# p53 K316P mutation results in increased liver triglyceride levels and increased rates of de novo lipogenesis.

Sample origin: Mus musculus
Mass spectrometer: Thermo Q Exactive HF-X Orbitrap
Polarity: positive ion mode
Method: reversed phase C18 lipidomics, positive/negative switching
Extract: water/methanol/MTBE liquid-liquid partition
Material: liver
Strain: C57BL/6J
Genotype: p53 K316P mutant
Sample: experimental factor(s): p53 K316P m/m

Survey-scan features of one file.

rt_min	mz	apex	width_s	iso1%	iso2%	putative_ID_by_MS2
1.40	453.1674	3.3e7	14	27	6
1.53	415.2114	3.4e7	14	26	5
1.66	336.2507	3.4e7	23	19	-	C18H35NNaO3+
1.66	338.2664	3.0e7	19	18	3
1.95	320.2560	5.1e7	27	20	2
1.99	280.2635	5.7e7	25	19	-	C18H34NO+
2.03	318.2404	1.9e8	22	19	2
2.03	296.2584	1.3e8	21	20	2	C18H34NO2+
2.03	279.2319	7.6e7	22	20	2	C18H31O2+
2.32	568.3399	4.4e7	17	33	6	LPC 22:6, C30H50NO7P [M+H]+
2.48	544.3400	1.1e8	17	31	6	LPC 20:4, C28H50NO7P [M+H]+
2.56	520.3402	1.6e8	17	29	5	LPC 18:2, C26H50NO7P [M+H]+
3.39	518.3220	4.7e7	17	30	7	LPC 16:0, C24H50NO7P [M+Na]+
3.42	496.3399	1.2e9	17	27	5	LPC 16:0, C24H50NO7P [M+H]+
3.42	991.6727	4.7e7	8	56	20	C48H101N2O14P2+
3.47	637.3055	5.3e8	19	37	8
3.47	913.4517	1.1e8	11	76	28
3.47	581.2429	6.2e7	19	31	7
3.47	659.2873	4.6e7	21	38	8
3.47	654.3320	4.3e7	19	37	8
3.53	522.3559	8.6e7	20	30	-	LPC 18:1, C26H52NO7P [M+H]+
3.53	529.3996	6.3e7	19	29	6
4.54	256.2635	1.4e8	12	17	2
4.71	524.3712	6.3e8	16	29	5
4.71	975.3734	2.8e8	16	76	70
4.71	1016.4000	5.8e7	16	79	71
4.74	282.2790	7.0e8	16	20	2
4.74	563.5510	1.3e8	13	37	8
4.74	1047.7350	7.7e7	9	56	21	C52H109N2O14P2+
4.74	265.2526	4.1e7	16	20	2	C18H33O+
4.99	270.2793	2.8e7	14	18	2
5.99	284.2949	2.0e8	11	20	2
7.69	929.4466	1.1e8	9	77	28
8.03	778.5387	2.8e7	7	49	14	PC 36:6, C44H76NO8P [M+H]+
8.11	828.5543	4.7e7	13	53	15
8.37	804.5540	3.2e8	7	51	15	PC 38:7, C46H78NO8P [M+H]+
8.37	826.5358	3.5e7	7	51	-
8.51	778.5382	1.7e8	7	50	-	PC 36:6, C44H76NO8P [M+H]+
8.51	876.5509	3.5e7	7	59	13
8.54	780.5535	1.3e9	7	48	13	PC 36:5, C44H78NO8P [M+H]+
8.54	854.5692	3.6e8	7	55	16	PC 42:10, C50H80NO8P [M+H]+
8.54	754.5379	1.1e8	10	48	12
8.54	802.5356	1.0e8	8	48	-	C44H78NNaO8P+
8.56	1584.0994	5.4e7	7	96	49
8.56	1560.1005	4.8e7	7	95	46
8.58	804.5536	1.1e9	7	51	15	PC 38:7, C46H78NO8P [M+H]+
8.58	1608.0999	3.5e7	6	89	48
8.61	826.5356	1.1e8	7	53	15
8.68	531.4077	2.5e8	7	34	5
8.68	553.3895	1.6e8	7	34	5
8.68	569.3632	3.0e7	7	38	15
8.68	1083.7904	2.8e7	7	66	32
8.77	830.5691	2.6e9	8	53	16
8.77	852.5507	1.7e8	8	53	-
8.77	1660.1320	1.2e8	6	102	60
8.77	868.5250	3.3e7	8	53	27
8.79	754.5374	2.2e8	7	47	13
8.79	738.5063	3.3e7	7	42	11
8.79	768.5528	3.1e7	7	46	16
8.82	762.5063	1.9e8	7	45	12	PE 38:7, C43H72NO8P [M+H]+
8.84	621.4874	9.9e7	7	42	-
8.84	1610.1165	4.4e7	8	98	-
8.86	780.5537	1.9e9	7	49	14	PC 36:5, C44H78NO8P [M+H]+
8.86	1560.1016	7.9e7	7	91	47
8.86	701.5589	6.6e7	7	45	10	C39H77N2O6P [M+H]+
8.86	818.5098	3.1e7	8	51	22	C44H78KNO8P+
8.88	804.5538	4.3e8	7	51	-	PC 38:7, C46H78NO8P [M+H]+
8.88	802.5356	1.6e8	8	49	-	C44H78NNaO8P+
8.88	1584.1005	3.0e7	11	102	-
8.91	826.5363	4.4e7	7	51	-	C46H78NO8P [M+Na]+
8.95	730.5379	5.9e8	7	44	11	PC 32:2, C40H76NO8P [M+H]+
8.95	856.5849	9.7e7	7	51	15	C50H83NO8P+
8.95	752.5205	4.7e7	7	47	-	C40H76NO8P [M+Na]+
8.98	792.5536	2.0e8	7	51	13	C45H79NO8P+
8.98	788.5223	1.7e8	7	48	14	C45H75NO8P+
8.98	647.5032	8.8e7	7	44	13
8.98	828.5512	8.2e7	9	54	-
8.98	562.5192	3.5e7	8	44	9
8.98	808.5134	3.3e7	13	50	49	C44H75NO10P+
9.02	806.5692	3.9e9	8	52	14	C46H81NO8P+
9.02	1612.1325	2.9e8	7	100	52
9.02	599.5033	1.8e8	8	43	13
9.04	1562.1161	4.1e8	8	96	48
9.04	1512.1007	1.6e8	9	96	47
9.04	818.5687	6.6e7	9	49	16	C47H81NO8P+
9.06	756.5535	2.5e9	11	47	12	PC 34:3, C42H78NO8P [M+H]+
9.06	1586.1166	7.9e7	8	97	-
9.09	1536.1009	1.3e8	7	92	-
9.09	625.5187	1.2e8	8	42	10	C41H70O5 [M+H-H2O]+
9.09	597.4877	7.9e7	7	51	-
9.11	780.5534	1.4e9	7	49	-
9.11	738.5066	1.5e8	7	47	13	C41H73NO8P+
9.11	778.5359	6.2e7	12	43	-	C42H78NO8P [M+Na]+
9.11	1560.1014	4.5e7	5	91	-
9.11	802.5351	4.1e7	5	46	-	C44H78NO8P [M+Na]+
9.13	762.5065	5.3e7	7	46	-	C43H73NO8P+
9.18	1538.1151	1.5e8	11	87	48
9.18	804.5515	1.3e8	13	45	-	PC 38:7, C46H78NO8P [M+H]+
9.18	1588.1311	9.7e7	8	90	50
9.18	575.5032	8.4e7	8	41	9	C37H67O4+
9.20	782.5692	5.6e9	8	48	13
9.20	1564.1317	5.9e8	5	97	51
9.22	601.5189	4.7e7	8	47	11	C39H70O5 [M+H-H2O]+
9.22	1614.1492	4.3e7	7	93	54
9.24	1550.1190	3.5e7	7	79	50
9.24	1546.0860	3.5e7	7	86	53
9.26	768.5538	2.6e8	7	50	13
9.26	764.5222	2.1e8	8	46	13
9.26	623.5033	1.1e8	8	48	-
9.26	689.5589	7.1e7	7	41	10
9.26	714.5067	6.5e7	7	47	10	PE 34:3, C39H72NO8P [M+H]+
9.26	573.4878	5.0e7	7	38	-
9.31	794.5694	2.0e8	7	51	15	C45H81NO8P+
9.33	738.5069	6.7e7	7	49	-
9.33	778.5357	4.2e7	8	51	-	C42H78NO8P [M+Na]+
9.33	597.4880	3.5e7	7	47	-	C39H65O4+
9.35	1512.1014	5.8e7	5	98	52
9.35	759.5628	3.8e7	7	-	-
9.38	1562.1171	3.7e8	7	97	59
9.38	1588.1336	7.3e7	22	101	-
9.40	744.5540	8.6e7	13	41	13	C41H79NO8P+
9.42	806.5696	1.1e10	12	52	15	C46H81NO8P+
9.42	1550.1162	3.9e7	9	98	56
9.44	1612.1331	2.0e9	8	102	57
9.48	832.5853	2.6e9	9	52	15	PC 40:7, C48H82NO8P [M+H]+
9.48	1638.1486	8.1e8	6	101	55
9.48	1664.1656	1.1e8	8	110	59
9.48	1576.1334	5.4e7	6	102	47
9.51	854.5671	8.6e7	7	46	16	C48H82NO8P [M+Na]+
9.51	1634.1156	2.9e7	8	120	84
9.53	828.5521	2.8e8	7	56	18	C46H80NO8P [M+Na]+
9.53	770.5698	1.7e8	8	46	12	C43H81NO8P+
9.53	844.5262	4.9e7	7	52	20	C46H80KNO8P+
9.53	792.5911	3.8e7	5	59	-	C46H83NO7P+
9.55	858.6010	3.6e8	5	57	17
9.55	792.5535	1.5e8	6	47	27	C45H79NO8P+
9.55	570.5477	9.1e7	5	35	7
9.55	740.5219	4.7e7	14	-	-
9.57	818.5688	3.4e7	5	45	-	C45H82NNaO8P+
9.57	796.5842	3.3e7	6	48	-	C45H83NO8P+
9.59	706.5381	1.1e8	6	41	11	C38H77NO8P+
9.59	1570.0854	8.1e7	5	97	-
9.59	786.5045	5.6e7	6	51	-
9.59	651.5333	5.1e7	6	51	-
9.59	1596.1017	2.8e7	4	99	-
9.61	764.5226	2.5e9	6	48	13	PE 38:6, C43H74NO8P [M+H]+
9.61	623.5035	1.3e9	6	47	11
9.61	1528.0389	9.6e8	6	95	50
9.64	1554.0543	1.6e8	8	107	57
9.66	1546.0864	3.5e8	8	91	48
9.68	782.5697	9.7e9	9	49	-
9.68	1564.1331	1.8e9	7	100	51
9.68	649.5191	1.2e8	12	46	-
9.70	790.5380	3.4e8	10	53	-	PE 40:7, C45H76NO8P [M+H]+
9.70	1572.1016	1.5e8	8	96	43
9.70	1514.1171	1.1e8	8	89	-
9.72	1590.1482	6.6e8	7	98	53
9.72	1485.1385	8.9e7	6	88	44
9.74	808.5850	2.6e9	8	50	14
9.74	703.5747	4.5e8	5	39	10
9.74	732.5538	2.5e8	10	47	12
9.74	1616.1640	1.1e8	6	106	53
9.74	804.5524	3.2e7	8	43	-	C44H80NO8P [M+Na]+
9.77	834.6006	2.1e8	6	55	15	PC 40:6, C48H84NO8P [M+H]+
9.77	738.6464	8.0e7	5	44	-
9.77	832.5855	7.5e7	6	-	-
9.79	1540.1326	5.6e8	5	97	-
9.79	836.5433	1.1e8	6	56	15	PS 40:6, C46H78NO10P [M+H]+
9.79	651.5340	6.3e7	6	47	14
9.79	1490.1154	4.5e7	5	84	39
9.79	1522.0815	3.9e7	5	106	-
9.81	820.5843	5.3e7	15	53	-	C47H82NO8P [M+H]+
9.81	780.5518	3.9e7	9	35	-	C42H80NO8P [M+Na]+
9.83	758.5696	1.3e10	10	48	13	C42H81NO8P+
9.83	1516.1331	3.6e9	6	95	48
9.83	627.5348	4.6e8	8	41	11
9.83	1645.1272	8.8e7	6	86	55
9.83	887.5640	7.0e7	8	53	19
9.85	904.5908	5.0e7	8	54	20
9.87	1542.1468	6.7e8	10	94	47
9.89	1498.0865	1.9e8	6	89	48
9.89	1627.0806	4.6e7	6	101	51
9.91	740.5228	8.9e8	6	46	-	PE 36:4, C41H74NO8P [M+H]+
9.91	599.5038	5.0e8	6	44	11
9.91	1480.0396	1.7e8	5	92	46
9.91	1524.1015	1.5e8	8	98	49
9.93	766.5383	1.2e9	6	49	13	PE 38:5, C43H76NO8P [M+H]+
9.93	625.5194	5.6e8	6	45	-
9.93	1506.0552	3.3e8	6	90	48
9.93	1532.0703	2.1e8	5	98	48
9.93	577.5196	8.2e7	8	43	8
9.93	792.5908	5.4e7	6	47	13	PC O-38:6, C46H82NO7P [M+H]+
9.93	818.6063	4.3e7	6	48	-	PC O-40:7, C48H84NO7P [M+H]+
9.96	1550.1169	4.7e7	13	88	-
9.98	808.5852	1.4e9	6	50	-
9.98	603.5349	1.2e8	6	46	11
10.00	1592.1644	1.6e8	6	103	88
10.00	1618.1801	4.7e7	8	79	-
10.00	792.5532	3.4e7	9	59	-
10.02	784.5853	5.5e9	8	49	14
10.02	1568.1634	5.4e8	6	92	47
10.02	812.5439	1.8e8	14	49	15	C44H79NO10P+
10.04	766.5750	1.1e8	6	48	-	C44H81NO7P+
10.04	1500.1013	1.1e8	6	93	47
10.04	748.5278	9.0e7	6	52	-
10.04	778.5385	3.7e7	6	47	-
10.04	1537.1941	3.1e7	6	81	-
10.06	716.5225	8.0e8	8	44	11	PE 34:2, C39H74NO8P [M+H]+
10.06	575.5035	6.6e8	6	41	9	C37H67O4+
10.06	753.6134	2.1e8	6	45	11
10.06	1432.0389	2.0e8	5	86	40
10.06	705.5906	6.2e7	9	51	12	SM 34:0;O2, C39H81N2O6P [M+H]+
10.06	720.5542	5.6e7	8	45	11	PC 31:0, C39H78NO8P [M+H]+
10.06	1527.1206	5.1e7	8	-	-
10.06	1528.0498	4.2e7	6	101	56
10.06	1483.0576	3.8e7	10	-	-
10.08	742.5382	5.8e8	6	45	12
10.08	601.5192	4.1e8	6	44	-	C39H69O4+
10.08	1458.0542	2.1e8	5	91	43
10.08	1484.0677	8.6e7	6	83	39
10.08	822.6006	6.6e7	8	48	18	C47H85NO8P+
10.08	1580.1697	6.2e7	8	105	52
10.08	513.5374	6.2e7	6	37	6
10.10	796.5849	9.8e8	6	50	15	C45H83NO8P+
10.10	746.5696	2.8e8	8	49	12
10.10	1556.1731	3.4e7	6	82	37
10.10	682.5398	2.8e7	6	45	12
10.13	806.5692	8.8e7	16	47	-	C46H81NO8P+
10.13	1509.0727	3.4e7	8	59	28
10.15	629.5504	2.4e8	6	44	12
10.15	717.5896	4.3e7	5	-	-	C40H81N2O6P [M+H]+
10.17	794.6059	5.3e8	5	52	-	C46H84NO7P [M+H]+
10.17	768.5899	4.7e8	5	48	12
10.17	820.6217	2.9e7	6	60	-	C48H86NO7P [M+H]+
10.17	889.5802	2.8e7	6	40	16
10.19	860.6166	3.0e8	6	57	16
10.19	1592.1650	7.5e7	9	102	-
10.19	1628.2025	7.0e7	5	95	62
10.19	1602.1828	6.0e7	4	105	66
10.19	1694.2129	4.5e7	6	96	67
10.19	1600.1342	4.0e7	6	91	-
10.21	1618.1799	1.3e8	8	100	51
10.21	856.5832	7.6e7	14	54	18
10.23	834.6016	1.0e10	8	54	16	C48H85NO8P+
10.23	1668.1970	1.3e9	6	106	61
10.23	1606.1816	1.8e8	7	100	54
10.23	1644.1964	1.1e8	8	105	55
10.23	1576.1345	3.6e7	8	93	-
10.25	772.5854	5.9e8	9	48	12	C43H83NO8P+
10.27	768.5531	7.7e7	8	45	12
10.27	1558.1212	4.7e7	6	107	67
10.27	711.5660	3.0e7	6	44	-
10.30	724.5277	3.4e8	5	47	12	C41H75NO7P+
10.30	754.5381	1.3e8	5	46	17	C42H77NO8P+
10.30	613.5191	7.3e7	5	45	10
10.30	583.5088	4.3e7	5	43	-	C39H67O3+
10.30	242.2842	2.8e7	31	-	-
10.34	663.4541	6.3e8	6	47	12	Tris(2,4-di-tert-butylphenyl)phosphate, C42H63O4P [M+H]+
10.34	744.5905	1.8e8	6	43	12
10.34	764.5741	1.6e8	5	51	20
10.34	607.3916	1.2e8	6	43	9
10.34	770.6057	6.4e7	6	47	-
10.34	551.3289	5.0e7	6	36	-
10.34	820.5844	4.3e7	6	51	-	C47H83NO8P+
10.34	495.2661	3.6e7	6	37	-
10.34	658.5412	3.4e7	5	44	11
10.34	641.5144	3.1e7	6	42	13
10.34	1342.9284	2.8e7	5	105	-
10.36	828.6120	7.9e7	5	48	16	C46H87NO9P+
10.36	822.6004	3.5e7	6	40	-
10.38	818.5696	7.4e7	5	52	-
10.38	799.6042	5.1e7	17	28	-
10.38	854.6274	4.5e7	6	63	-
10.38	814.5340	3.8e7	5	60	-
10.38	677.5503	3.0e7	5	53	-
10.40	792.5544	1.6e9	6	50	15	PE 40:6, C45H78NO8P [M+H]+
10.40	651.5352	6.9e8	6	48	11
10.40	1584.1025	2.5e8	5	109	59
10.40	838.6230	7.6e7	8	19	-
10.40	1526.1168	6.1e7	6	96	51
10.42	734.5698	1.9e9	8	45	12
10.42	1494.1492	2.4e8	8	96	47
10.42	1602.1487	2.0e8	6	103	53
10.42	1552.1333	1.1e8	8	100	47
10.42	1646.2115	7.2e7	8	90	54
10.42	1468.1340	7.0e7	5	98	45
10.45	1544.1653	4.5e8	6	93	-
10.47	810.6013	9.8e9	8	51	15	PC 38:4, C46H84NO8P [M+H]+
10.47	1570.1805	1.6e9	8	98	-
10.47	1620.1962	1.2e9	7	102	54
10.49	760.5856	5.6e9	10	47	12	C42H82NO8P [M+H]+
10.49	1520.1646	5.5e8	7	98	51
10.51	832.5827	5.9e7	8	57	-	C46H84NO8P [M+Na]+
10.53	731.6066	2.1e8	5	45	11	SM 36:1;O2, C41H83N2O6P [M+H]+
10.53	617.5144	9.6e7	5	45	-
10.53	634.5411	7.2e7	5	42	-
10.53	337.2738	6.9e7	5	19	-
10.53	599.5040	6.3e7	5	-	-
10.56	1596.1954	4.1e8	8	102	80
10.56	813.6139	3.7e8	12	26	5
10.56	1546.1770	3.4e8	12	97	49
10.56	1518.2057	3.1e7	4	-	-
10.58	808.5834	8.1e7	8	45	-
10.58	848.6160	7.4e7	5	55	16	C49H86NO8P [M+H]+
10.60	786.6010	1.4e10	8	50	14	PC 36:2, C44H84NO8P [M+H]+
10.60	1572.1959	2.7e9	6	97	52
10.64	1554.1486	4.9e8	6	97	51
10.64	653.5507	4.0e7	8	43	-
10.66	1562.1160	8.0e7	6	84	48
10.66	794.5693	7.8e7	9	47	18
10.68	768.5541	4.0e9	8	48	13
10.68	627.5348	2.3e9	8	45	12
10.68	1536.1019	2.3e9	6	98	50
10.68	1486.0859	8.3e7	5	86	-
10.68	718.5378	5.1e7	6	46	14	PE 34:1, C39H76NO8P [M+H]+
10.68	820.6217	4.9e7	6	51	-	PC O-40:6, C48H86NO7P [M+H]+
10.68	341.3050	4.9e7	6	25	-
10.68	577.5194	4.8e7	8	45	10	C37H69O4+
10.70	658.5407	6.5e7	7	44	18	C41H68O5 [M+NH4]+
10.70	790.5355	5.7e7	8	49	-
10.70	796.6203	5.5e7	7	45	-
10.70	822.6365	3.2e7	5	43	-
10.70	313.2736	3.1e7	7	22	-	C19H37O3+
10.70	809.6529	3.0e7	7	-	-
10.73	836.6164	9.8e8	6	54	-
10.73	537.5357	7.5e7	6	36	6
10.73	641.5143	4.7e7	7	45	21	C41H69O5+
10.73	1604.1646	3.3e7	5	85	-
10.73	282.2791	2.8e7	6	18	-
10.75	1598.2108	1.7e8	7	99	51
10.75	1580.1650	9.8e7	7	97	56
10.75	834.5999	7.8e7	20	55	-	C46H86NNaO8P+
10.75	1648.2260	5.6e7	5	96	68
10.75	1622.2106	5.2e7	6	97	-
10.77	812.6165	5.7e9	7	50	14	C46H87NO8P+
10.77	1624.2258	3.3e8	5	95	53
10.77	776.5591	1.1e8	7	47	-	C45H79NO7P+
10.77	806.5693	4.3e7	13	46	-	C46H81NO8P+
10.79	1512.1011	1.9e8	8	95	51
10.79	1557.1680	9.9e7	5	55	18
10.79	794.6064	4.5e7	7	50	-	PC O-38:5, C46H84NO7P [M+H]+
10.79	1636.2278	3.6e7	7	100	48
10.79	1520.1013	3.3e7	7	112	77
10.81	744.5540	1.4e9	7	45	12
10.81	603.5349	1.0e9	7	44	10
10.81	824.6164	6.7e8	7	54	15	C47H87NO8P+
10.81	1488.1017	4.3e8	5	91	44
10.81	748.5851	1.1e8	5	46	10	C41H82NO8P [M+H]+
10.81	752.5588	1.0e8	7	50	-
10.81	718.5741	6.4e7	7	49	-	PC O-32:1, C40H80NO7P [M+H]+
10.81	1496.1062	5.2e7	5	85	38
10.81	1530.1484	2.9e7	8	84	47
10.84	774.6009	3.5e8	7	48	12
10.84	766.5362	5.1e7	9	47	-
10.84	733.6219	3.3e7	5	51	-	SM 36:0;O2, C41H85N2O6P [M+H]+
10.86	759.5733	4.1e7	33	-	-
10.88	822.6377	3.4e7	7	55	-	C48H88NO7P [M+H]+
10.90	746.6058	6.4e8	8	48	12
10.90	720.5905	4.3e8	6	45	11
10.90	796.6214	2.4e8	6	47	12
10.90	745.6215	6.0e7	6	-	-
10.92	862.6326	5.6e8	7	54	-	C50H88NO8P [M+H]+
10.92	794.5700	1.5e8	5	52	18
10.92	653.5507	7.7e7	6	51	-
10.92	884.6150	3.1e7	7	53	-
10.92	1482.9057	2.9e7	6	79	38
10.94	800.6173	1.3e9	7	50	14	C45H87NO8P+
10.94	838.6327	6.6e8	7	54	16
10.94	822.5989	6.6e7	7	49	-	C45H86NNaO8P+
10.94	860.6153	3.1e7	7	55	-
10.97	770.5699	3.4e8	7	49	13
10.97	629.5509	2.2e8	8	47	11
10.97	639.4965	1.4e8	7	43	-
10.97	634.5412	9.5e7	5	44	10
10.97	617.5147	8.7e7	7	43	11
10.97	1456.8906	6.2e7	7	78	39
10.97	665.5123	6.1e7	7	43	9
10.97	536.6136	5.0e7	7	42	6
10.97	660.5567	4.5e7	7	45	12
10.97	643.5301	4.4e7	7	51	9
10.97	766.6119	3.6e7	5	51	-
10.97	792.5528	3.4e7	8	50	-
10.97	1540.1309	3.4e7	7	90	47
10.97	361.2740	2.9e7	8	26	-
10.97	655.4706	2.8e7	7	38	14
10.99	1478.8722	3.6e7	7	82	36
10.99	1522.1206	3.0e7	7	86	51
11.01	752.5594	3.8e8	7	47	13
11.01	782.5699	1.9e8	7	49	-
11.01	758.5698	8.9e7	32	-	-	PC 34:2, C42H80NO8P [M+H]+
11.01	641.5506	8.7e7	7	46	9
11.01	778.5748	5.7e7	16	50	-
11.01	774.5414	3.6e7	7	51	-
11.06	772.6216	1.8e8	7	49	11	PC O-36:2, C44H86NO7P [M+H]+
11.06	856.6432	4.0e7	5	52	17
11.06	702.5434	3.3e7	5	43	-	C39H77NO7P+
11.08	864.6452	1.1e8	16	53	17	PC 42:5, C50H90NO8P [M+H]+
11.10	615.4963	3.0e8	7	40	10
11.10	641.5119	1.7e8	7	43	-
11.10	826.6325	8.5e7	5	56	17
